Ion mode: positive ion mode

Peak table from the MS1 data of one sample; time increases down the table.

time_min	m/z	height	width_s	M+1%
41.33	469.339	7.0e3	49	-
41.38	309.997	2.2e4	25	-
41.38	834.406	1.1e4	19	-
41.38	454.301	1.0e4	16	-
41.38	343.266	9.3e3	46	-
41.38	338.346	8.8e3	44	-
41.38	1125.725	7.5e3	9	-
41.41	304.641	2.3e4	729	-
41.41	189.018	1.5e4	52	-
41.41	1495.730	1.5e4	69	-
41.41	379.045	1.1e4	30	-
41.44	308.000	2.5e4	46	-
41.44	389.111	1.3e4	12	-
41.44	811.902	1.2e4	44	-
41.44	304.646	1.1e4	44	-
41.47	378.019	1.0e4	25	-
41.47	550.850	6.2e3	16	-
41.50	381.035	3.9e4	23	-
41.50	470.356	2.5e4	54	-
41.50	463.131	1.3e4	16	-
41.50	726.389	1.1e4	49	-
41.50	235.185	7.7e3	7	-
41.56	540.604	1.5e4	32	-
41.56	378.049	6.0e3	14	-
41.59	339.345	2.9e4	12	-
41.59	383.367	2.3e4	23	-
41.62	338.339	2.2e4	78	-
41.65	188.019	2.4e4	47	-
41.65	612.289	9.4e3	20	-
41.65	611.277	6.8e3	31	-
41.68	607.264	2.1e4	62	-
41.68	315.093	1.7e4	37	-
41.68	376.022	1.4e4	51	-
41.71	249.206	1.3e4	21	-
41.71	223.590	1.3e4	48	-
41.71	609.237	9.0e3	46	-
41.71	376.052	6.7e3	16	-
41.71	391.283	6.5e3	14	-
41.71	381.027	6.1e3	21	-
41.74	117.589	1.4e4	51	-
